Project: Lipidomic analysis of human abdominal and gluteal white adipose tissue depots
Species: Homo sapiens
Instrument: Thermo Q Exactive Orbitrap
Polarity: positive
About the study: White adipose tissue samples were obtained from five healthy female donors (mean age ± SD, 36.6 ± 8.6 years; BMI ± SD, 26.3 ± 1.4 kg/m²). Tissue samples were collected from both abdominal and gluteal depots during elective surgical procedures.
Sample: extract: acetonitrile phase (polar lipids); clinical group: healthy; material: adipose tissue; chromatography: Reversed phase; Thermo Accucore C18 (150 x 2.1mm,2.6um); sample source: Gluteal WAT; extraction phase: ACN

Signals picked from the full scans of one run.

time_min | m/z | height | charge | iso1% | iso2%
2.04 | 386.327 | 9.9e4 | - | - | -
2.04 | 398.327 | 8.8e4 | - | - | -
2.04 | 439.151 | 7.4e4 | - | - | -
2.04 | 323.259 | 6.5e4 | - | - | -
2.04 | 513.096 | 5.2e4 | - | - | -
2.09 | 414.184 | 2.7e5 | - | - | -
2.09 | 468.310 | 2.4e5 | 1 | 25 | -
2.09 | 352.307 | 1.2e5 | - | - | -
2.09 | 335.280 | 7.6e4 | - | - | -
2.09 | 400.343 | 6.8e4 | - | - | -
2.13 | 284.259 | 4.4e5 | - | - | -
2.13 | 316.322 | 3.8e5 | - | - | -
2.13 | 639.449 | 3.0e5 | - | - | -
2.13 | 370.332 | 1.3e5 | - | - | -
2.13 | 766.533 | 1.1e5 | - | - | -
2.13 | 370.129 | 7.4e4 | - | - | -
2.13 | 306.243 | 6.6e4 | - | - | -
2.13 | 498.843 | 4.8e4 | - | - | -
2.13 | 277.129 | 4.5e4 | - | - | -
2.18 | 291.254 | 4.3e5 | 1 | 16 | -
2.18 | 305.269 | 3.8e5 | - | - | -
2.18 | 722.507 | 3.7e5 | 1 | 36 | -
2.18 | 308.280 | 3.3e5 | - | - | -
2.18 | 322.296 | 2.5e5 | - | - | -
2.18 | 372.348 | 1.5e5 | - | - | -
2.18 | 284.295 | 1.4e5 | - | - | -
2.18 | 491.113 | 9.7e4 | - | - | -
2.18 | 310.238 | 8.2e4 | - | - | -
2.18 | 367.210 | 7.1e4 | - | - | -
2.18 | 586.453 | 6.8e4 | - | - | -
2.18 | 372.167 | 6.0e4 | - | - | -
2.18 | 646.456 | 5.5e4 | - | - | -
2.18 | 456.142 | 4.9e4 | - | - | -
2.18 | 507.139 | 4.7e4 | - | - | -
2.18 | 904.622 | 3.5e4 | - | - | -
2.22 | 354.337 | 4.9e5 | 1 | 20 | -
2.22 | 595.423 | 4.3e5 | - | - | -
2.22 | 783.406 | 3.2e5 | - | - | -
2.22 | 568.342 | 8.6e4 | - | - | -
2.22 | 542.428 | 7.9e4 | - | - | -
2.22 | 602.932 | 5.1e4 | - | - | -
2.27 | 498.401 | 1.0e5 | - | - | -
2.27 | 586.542 | 5.2e4 | - | - | -
2.27 | 572.489 | 3.5e4 | - | - | -
2.31 | 852.571 | 2.1e5 | - | - | -
2.31 | 454.375 | 8.5e4 | - | - | -
2.35 | 448.292 | 5.6e5 | - | - | -
2.35 | 808.544 | 3.2e5 | - | - | -
2.35 | 302.270 | 2.8e5 | - | - | -
2.35 | 762.456 | 2.2e5 | 1 | 37 | -
2.35 | 767.412 | 1.4e5 | - | - | -
2.35 | 580.919 | 5.4e4 | - | - | -
2.35 | 420.825 | 4.8e4 | - | - | -
2.40 | 776.575 | 2.9e5 | 1 | 53 | -
2.40 | 507.371 | 2.9e5 | - | - | -
2.40 | 410.349 | 1.1e5 | - | - | -
2.40 | 325.274 | 8.4e4 | - | - | -
2.40 | 624.443 | 5.7e4 | - | - | -
2.40 | 446.349 | 4.7e4 | - | - | -
2.44 | 732.549 | 4.4e5 | 1 | 43 | -
2.44 | 764.517 | 3.5e5 | - | - | -
2.44 | 485.359 | 2.7e5 | - | - | -
2.44 | 287.222 | 2.3e5 | - | - | -
2.44 | 332.280 | 1.6e5 | - | - | -
2.49 | 281.296 | 6.3e5 | - | - | -
2.49 | 368.280 | 4.1e5 | - | - | -
2.49 | 720.491 | 3.4e5 | - | - | -
2.49 | 463.344 | 2.7e5 | - | - | -
2.49 | 282.280 | 2.5e5 | - | - | -
2.49 | 580.417 | 8.8e4 | - | - | -
2.49 | 564.361 | 4.8e4 | - | - | -
2.49 | 323.222 | 4.8e4 | - | - | -
2.49 | 396.368 | 4.6e4 | - | - | -
2.49 | 271.191 | 3.8e4 | - | - | -
2.49 | 356.290 | 3.6e4 | - | - | -
2.53 | 441.332 | 2.1e5 | 2 | 49 | -
2.53 | 486.380 | 1.4e5 | - | - | -
2.53 | 542.323 | 1.1e5 | - | - | -
2.53 | 324.290 | 1.1e5 | - | - | -
2.53 | 536.391 | 1.1e5 | 2 | 65 | -
2.53 | 864.628 | 9.4e4 | - | - | -
2.53 | 381.341 | 9.3e4 | - | - | -
2.53 | 293.248 | 7.9e4 | - | - | -
2.53 | 441.888 | 6.8e4 | - | - | -
2.53 | 493.123 | 5.0e4 | - | - | -
2.53 | 414.359 | 4.3e4 | - | - | -
2.53 | 294.207 | 4.2e4 | - | - | -
2.58 | 374.364 | 6.0e5 | - | - | -
2.58 | 397.296 | 3.0e5 | - | - | -
2.58 | 353.268 | 2.2e5 | - | - | -
2.58 | 676.464 | 2.0e5 | - | - | -
2.58 | 419.317 | 2.0e5 | - | - | -
2.58 | 339.290 | 1.9e5 | - | - | -
2.58 | 820.601 | 1.7e5 | 1 | 54 | -
2.58 | 443.292 | 1.3e5 | - | - | -
2.58 | 558.403 | 1.1e5 | 2 | 60 | -
2.58 | 750.455 | 6.3e4 | - | - | -
2.58 | 561.365 | 5.4e4 | - | - | -
2.58 | 401.176 | 4.6e4 | - | - | -
2.58 | 404.338 | 4.2e4 | - | - | -
2.62 | 482.326 | 4.7e5 | - | - | -
2.62 | 336.311 | 4.7e5 | 1 | 18 | -
2.62 | 319.285 | 3.7e5 | 1 | 21 | -
2.62 | 776.575 | 3.6e5 | - | - | -
2.62 | 758.496 | 1.7e5 | - | - | -
2.62 | 442.353 | 1.4e5 | - | - | -
2.62 | 514.378 | 1.4e5 | 2 | 68 | -
2.62 | 439.817 | 8.3e4 | - | - | -
2.62 | 271.155 | 6.0e4 | - | - | -
2.62 | 252.217 | 5.0e4 | - | - | -
2.62 | 545.462 | 4.8e4 | - | - | -
2.62 | 372.167 | 4.2e4 | - | - | -
2.66 | 730.465 | 6.1e5 | - | - | -
2.66 | 735.421 | 4.6e5 | - | - | -
2.66 | 396.312 | 4.0e5 | - | - | -
2.66 | 316.285 | 4.0e5 | - | - | -
2.66 | 410.291 | 3.0e5 | - | - | -
2.66 | 374.345 | 2.4e5 | - | - | -
2.66 | 334.311 | 1.5e5 | - | - | -
2.66 | 438.323 | 1.1e5 | - | - | -
2.66 | 304.896 | 8.2e4 | - | - | -
2.66 | 384.312 | 7.9e4 | - | - | -
2.66 | 414.868 | 7.9e4 | - | - | -
2.66 | 604.443 | 7.4e4 | - | - | -
2.66 | 302.233 | 4.0e4 | - | - | -
2.71 | 375.251 | 2.2e5 | - | - | -
2.71 | 492.365 | 1.9e5 | 2 | 57 | -
2.71 | 385.179 | 1.2e5 | - | - | -
2.71 | 560.417 | 8.0e4 | - | - | -
2.71 | 285.243 | 7.5e4 | - | - | -
2.71 | 922.669 | 6.1e4 | - | - | -
2.75 | 470.352 | 2.4e5 | 2 | 61 | -
2.75 | 311.295 | 1.5e5 | - | - | -
2.75 | 511.305 | 1.3e5 | - | - | -
2.75 | 400.379 | 1.2e5 | - | - | -
2.75 | 320.316 | 6.4e4 | - | - | -
2.75 | 453.167 | 4.4e4 | - | - | -
2.80 | 312.265 | 6.2e5 | - | - | -
2.80 | 744.445 | 4.0e5 | - | - | -
2.80 | 448.339 | 2.7e5 | 2 | 50 | -
2.80 | 253.180 | 1.5e5 | - | - | -
2.80 | 878.643 | 1.2e5 | - | - | -
2.80 | 450.322 | 8.2e4 | - | - | -
2.80 | 437.876 | 4.7e4 | - | - | -
2.80 | 404.820 | 4.0e4 | - | - | -
2.84 | 546.357 | 4.2e5 | 1 | 31 | -
2.84 | 834.616 | 2.7e5 | 1 | 42 | -
2.84 | 426.325 | 2.4e5 | - | - | -
2.84 | 732.444 | 2.1e5 | 1 | 43 | -
2.84 | 350.306 | 1.1e5 | - | - | -
2.84 | 472.365 | 9.3e4 | - | - | -
2.84 | 347.316 | 8.3e4 | - | - | -
2.84 | 672.527 | 5.9e4 | - | - | -
2.84 | 266.173 | 5.8e4 | - | - | -
2.84 | 396.368 | 4.5e4 | - | - | -
2.84 | 330.301 | 4.3e4 | - | - | -
2.84 | 314.147 | 3.9e4 | - | - | -
2.89 | 576.379 | 2.5e5 | - | - | -
2.89 | 488.326 | 2.2e5 | - | - | -
2.89 | 640.896 | 1.1e5 | - | - | -
2.89 | 270.280 | 1.1e5 | - | - | -
2.89 | 541.451 | 9.7e4 | - | - | -
2.89 | 497.425 | 9.2e4 | - | - | -
2.89 | 293.197 | 8.8e4 | - | - | -
2.89 | 432.282 | 7.9e4 | - | - | -
2.89 | 629.555 | 4.7e4 | - | - | -
2.93 | 790.590 | 5.9e5 | 1 | 37 | 10
2.93 | 400.343 | 4.6e5 | - | - | -
2.93 | 408.231 | 4.2e5 | 1 | 24 | -
2.93 | 407.337 | 1.5e5 | - | - | -
2.93 | 737.399 | 1.3e5 | - | - | -
2.93 | 429.320 | 1.0e5 | - | - | -
2.93 | 363.173 | 9.6e4 | - | - | -
2.93 | 252.051 | 9.3e4 | - | - | -
2.93 | 373.900 | 7.9e4 | - | - | -
2.93 | 453.399 | 7.8e4 | - | - | -
2.93 | 373.296 | 6.2e4 | - | - | -
2.93 | 447.280 | 5.8e4 | - | - | -
2.93 | 294.940 | 5.4e4 | - | - | -
2.93 | 414.359 | 5.3e4 | - | - | -
2.93 | 419.248 | 4.9e4 | - | - | -
2.93 | 356.290 | 4.3e4 | - | - | -
2.98 | 259.170 | 5.2e5 | - | - | -
2.98 | 328.322 | 1.9e5 | - | - | -
2.98 | 256.264 | 1.8e5 | - | - | -
2.98 | 728.450 | 1.7e5 | - | - | -
2.98 | 504.308 | 1.7e5 | - | - | -
2.98 | 400.182 | 1.6e5 | - | - | -
2.98 | 430.855 | 9.3e4 | - | - | -
2.98 | 460.365 | 6.3e4 | - | - | -
2.98 | 420.297 | 6.3e4 | - | - | -
3.02 | 312.327 | 2.2e5 | - | - | -
3.02 | 384.348 | 2.0e5 | - | - | -
3.02 | 381.341 | 1.9e5 | - | - | -
3.02 | 408.287 | 9.8e4 | - | - | -
3.02 | 860.596 | 7.9e4 | - | - | -
3.02 | 395.356 | 7.3e4 | - | - | -
3.02 | 385.874 | 7.1e4 | - | - | -
3.02 | 260.158 | 5.1e4 | - | - | -
3.02 | 295.212 | 5.0e4 | - | - | -
3.02 | 340.358 | 5.0e4 | - | - | -
3.02 | 490.375 | 4.8e4 | - | - | -
3.06 | 426.358 | 3.8e5 | - | - | -
3.06 | 399.359 | 2.3e5 | - | - | -
3.06 | 439.427 | 2.0e5 | - | - | -
3.06 | 424.898 | 1.7e5 | - | - | -
3.06 | 298.275 | 1.3e5 | - | - | -
3.06 | 358.855 | 6.2e4 | - | - | -
3.06 | 391.830 | 6.1e4 | - | - | -
3.11 | 428.375 | 4.4e5 | - | - | -
3.11 | 602.931 | 5.1e4 | - | - | -
3.15 | 372.348 | 6.0e5 | 1 | 20 | -
3.15 | 333.300 | 5.6e5 | 1 | 23 | -
3.15 | 328.358 | 4.6e5 | 1 | 24 | -
3.15 | 362.866 | 1.7e5 | - | - | -
3.15 | 378.358 | 1.6e5 | - | - | -
3.15 | 354.337 | 7.0e4 | - | - | -
3.15 | 667.982 | 6.6e4 | - | - | -
3.15 | 334.876 | 6.4e4 | - | - | -
3.15 | 307.858 | 6.0e4 | - | - | -
3.15 | 447.348 | 5.6e4 | - | - | -
3.15 | 345.264 | 4.9e4 | - | - | -
3.15 | 255.196 | 4.6e4 | - | - | -
3.20 | 407.337 | 2.9e5 | - | - | -
3.20 | 298.347 | 2.2e5 | - | - | -
3.20 | 411.173 | 1.7e5 | - | - | -
3.20 | 389.255 | 1.1e5 | 3 | 51 | -
3.20 | 360.363 | 1.0e5 | - | - | -
3.20 | 290.867 | 8.6e4 | - | - | -
3.20 | 398.364 | 6.2e4 | - | - | -
3.20 | 689.495 | 5.9e4 | - | - | -
3.20 | 272.945 | 5.8e4 | - | - | -
3.20 | 499.080 | 5.5e4 | - | - | -
3.20 | 326.233 | 4.5e4 | - | - | -
3.24 | 384.311 | 1.9e5 | - | - | -
3.24 | 368.883 | 1.1e5 | - | - | -
3.24 | 317.886 | 8.0e4 | - | - | -
3.24 | 359.372 | 7.9e4 | - | - | -
3.24 | 482.857 | 5.8e4 | - | - | -
3.24 | 307.264 | 5.7e4 | - | - | -
3.24 | 682.599 | 5.3e4 | - | - | -
3.24 | 442.126 | 4.0e4 | - | - | -
3.29 | 289.274 | 4.7e5 | 1 | 18 | -
3.29 | 518.323 | 3.6e5 | - | - | -
3.29 | 311.256 | 2.4e5 | - | - | -
3.29 | 352.247 | 1.5e5 | - | - | -
3.29 | 640.394 | 1.4e5 | - | - | -
3.29 | 451.231 | 1.4e5 | - | - | -
3.29 | 579.428 | 1.3e5 | 2 | 70 | -
3.29 | 285.335 | 1.3e5 | - | - | -
3.29 | 535.402 | 1.3e5 | - | - | -
3.29 | 492.886 | 1.1e5 | - | - | -
3.29 | 491.375 | 1.1e5 | - | - | -
3.29 | 412.306 | 9.9e4 | - | - | -
3.29 | 548.453 | 9.4e4 | - | - | -
3.29 | 612.558 | 4.7e4 | - | - | -
3.33 | 306.301 | 1.7e5 | - | - | -
3.33 | 334.332 | 1.3e5 | - | - | -
3.33 | 601.441 | 1.2e5 | - | - | -
3.33 | 513.890 | 7.7e4 | - | - | -
3.33 | 429.262 | 7.1e4 | - | - | -
3.33 | 626.537 | 5.6e4 | - | - | -
3.33 | 368.221 | 5.6e4 | - | - | -
3.33 | 560.873 | 5.4e4 | - | - | -
3.33 | 504.860 | 5.0e4 | - | - | -
3.38 | 364.342 | 4.4e5 | - | - | -
3.38 | 430.390 | 4.4e5 | - | - | -
3.42 | 454.293 | 4.0e5 | - | - | -
3.42 | 313.366 | 1.6e5 | - | - | -
3.42 | 283.176 | 1.6e5 | - | - | -
3.42 | 416.374 | 1.4e5 | - | - | -
3.42 | 356.389 | 1.2e5 | - | - | -
3.46 | 760.580 | 4.6e5 | - | - | -
3.46 | 421.352 | 3.7e5 | - | - | -
3.46 | 583.416 | 2.9e5 | - | - | -
3.46 | 285.207 | 1.7e5 | - | - | -
3.51 | 466.411 | 2.3e5 | - | - | -
3.51 | 602.429 | 1.7e5 | - | - | -
3.51 | 388.255 | 1.7e5 | - | - | -
3.51 | 252.189 | 1.2e5 | - | - | -
3.51 | 325.237 | 1.1e5 | - | - | -
3.51 | 470.853 | 1.1e5 | - | - | -
3.51 | 279.181 | 1.0e5 | - | - | -
3.55 | 758.496 | 4.1e5 | - | - | -
3.55 | 443.335 | 2.2e5 | - | - | -
3.55 | 422.385 | 1.5e5 | - | - | -
3.60 | 682.365 | 3.6e5 | - | - | -
3.60 | 392.266 | 2.4e5 | - | - | -
3.60 | 717.556 | 1.8e5 | - | - | -
3.60 | 285.335 | 1.2e5 | - | - | -
3.60 | 420.278 | 8.7e4 | - | - | -
3.60 | 334.332 | 8.2e4 | - | - | -
3.60 | 304.896 | 7.9e4 | - | - | -
3.60 | 659.515 | 6.7e4 | - | - | -
3.60 | 790.590 | 6.2e4 | - | - | -
3.60 | 287.149 | 6.2e4 | - | - | -
3.64 | 377.327 | 5.3e5 | 1 | 22 | -
3.64 | 286.275 | 4.7e5 | - | - | -
3.64 | 337.235 | 4.2e5 | - | - | -
3.64 | 360.311 | 3.7e5 | - | - | -
3.64 | 332.280 | 1.5e5 | - | - | -
3.64 | 362.867 | 1.4e5 | - | - | -
3.64 | 470.351 | 6.6e4 | - | - | -
3.64 | 492.365 | 6.4e4 | - | - | -
3.64 | 450.323 | 5.9e4 | - | - | -
3.64 | 447.845 | 5.5e4 | - | - | -
3.64 | 448.339 | 5.2e4 | - | - | -
3.69 | 378.359 | 1.2e5 | - | - | -
3.69 | 441.888 | 7.8e4 | - | - | -
3.69 | 373.901 | 6.9e4 | - | - | -
3.69 | 513.419 | 5.3e4 | - | - | -
3.69 | 334.304 | 5.2e4 | - | - | -
3.73 | 728.450 | 2.2e5 | - | - | -
3.73 | 351.331 | 1.1e5 | - | - | -
3.73 | 346.881 | 6.6e4 | - | - | -
3.73 | 257.163 | 5.9e4 | - | - | -
3.78 | 492.885 | 1.2e5 | - | - | -
3.78 | 505.355 | 7.8e4 | 2 | 59 | -
3.78 | 746.564 | 7.7e4 | - | - | -
3.78 | 311.295 | 7.6e4 | - | - | -
3.82 | 506.362 | 4.7e5 | 1 | 26 | -
3.82 | 581.400 | 1.5e5 | 1 | 60 | -
3.82 | 308.280 | 5.1e4 | - | - | -
3.82 | 458.349 | 4.6e4 | - | - | -
3.82 | 269.175 | 4.3e4 | - | - | -
3.87 | 482.362 | 5.5e5 | 1 | 27 | -
3.87 | 390.313 | 2.1e5 | - | - | -
3.87 | 412.296 | 1.5e5 | - | - | -
3.87 | 435.371 | 1.1e5 | - | - | -
3.91 | 547.318 | 4.5e5 | - | - | -
3.91 | 510.357 | 2.0e5 | - | - | -
3.91 | 499.306 | 1.4e5 | - | - | -
3.91 | 356.353 | 7.6e4 | - | - | -
3.91 | 558.401 | 7.0e4 | - | - | -
3.96 | 418.317 | 3.7e5 | - | - | -
3.96 | 446.349 | 1.1e5 | - | - | -
3.96 | 384.312 | 8.2e4 | - | - | -
3.96 | 430.855 | 7.2e4 | - | - | -
3.96 | 453.326 | 6.3e4 | - | - | -
4.00 | 464.315 | 3.5e5 | - | - | -
4.00 | 467.458 | 3.1e5 | - | - | -
4.00 | 270.280 | 3.0e5 | - | - | -
4.00 | 375.323 | 2.5e5 | - | - | -
4.00 | 344.317 | 1.9e5 | - | - | -
4.00 | 443.353 | 1.1e5 | - | - | -
4.00 | 854.523 | 8.6e4 | - | - | -
4.05 | 483.343 | 1.7e5 | - | - | -
4.05 | 496.405 | 6.7e4 | - | - | -
4.05 | 376.270 | 5.9e4 | - | - | -
4.09 | 537.273 | 5.3e5 | - | - | -
4.09 | 314.342 | 5.0e5 | - | - | -
4.09 | 341.353 | 3.8e5 | - | - | -
4.09 | 286.230 | 3.5e5 | - | - | -
4.09 | 256.264 | 3.5e5 | - | - | -
4.09 | 269.227 | 2.8e5 | - | - | -
4.09 | 369.385 | 1.6e5 | - | - | -
4.09 | 733.520 | 1.4e5 | 2 | 60 | -
4.09 | 457.351 | 1.1e5 | - | - | -
4.09 | 363.311 | 5.8e4 | - | - | -
4.09 | 398.400 | 5.5e4 | - | - | -
4.14 | 298.348 | 3.1e5 | 1 | 22 | -
4.14 | 711.507 | 2.0e5 | 2 | 70 | -
4.14 | 650.441 | 1.2e5 | - | - | -
4.14 | 370.333 | 1.1e5 | - | - | -
4.14 | 477.098 | 6.5e4 | - | - | -
4.14 | 494.363 | 6.0e4 | - | - | -
4.14 | 469.864 | 5.8e4 | - | - | -
4.18 | 391.343 | 2.6e5 | - | - | -
4.18 | 689.494 | 2.5e5 | 2 | 81 | -
4.18 | 428.375 | 1.9e5 | - | - | -
4.18 | 355.369 | 8.4e4 | - | - | -
4.18 | 385.155 | 4.3e4 | - | - | -
4.22 | 400.380 | 4.0e5 | - | - | -
4.22 | 581.401 | 3.6e5 | - | - | -
4.22 | 582.406 | 3.4e5 | - | - | -
4.22 | 440.315 | 2.0e5 | - | - | -
4.22 | 400.182 | 1.4e5 | - | - | -
4.22 | 523.326 | 7.0e4 | - | - | -
4.22 | 336.129 | 5.0e4 | - | - | -
4.27 | 667.481 | 3.1e5 | 2 | 69 | -
4.27 | 424.898 | 1.7e5 | - | - | -
4.27 | 317.116 | 5.6e4 | - | - | -
4.31 | 645.468 | 3.7e5 | 2 | 77 | -
4.31 | 326.306 | 3.7e5 | - | - | -
4.31 | 356.910 | 1.7e5 | - | - | -
4.31 | 374.364 | 1.6e5 | - | - | -
4.31 | 385.380 | 1.1e5 | - | - | -
4.31 | 270.316 | 1.0e5 | - | - | -
4.31 | 370.369 | 5.9e4 | - | - | -
4.31 | 509.876 | 5.5e4 | - | - | -
4.36 | 623.454 | 4.6e5 | 2 | 68 | -
4.36 | 376.320 | 4.6e5 | - | - | -
4.36 | 354.338 | 3.7e5 | - | - | -
4.36 | 371.102 | 3.6e5 | - | - | -
4.36 | 336.327 | 2.0e5 | - | - | -
4.36 | 362.290 | 5.7e4 | - | - | -
4.36 | 393.298 | 5.2e4 | - | - | -
4.40 | 537.273 | 6.0e5 | - | - | -
4.40 | 601.442 | 5.1e5 | 2 | 53 | -
4.40 | 559.255 | 3.3e5 | - | - | -
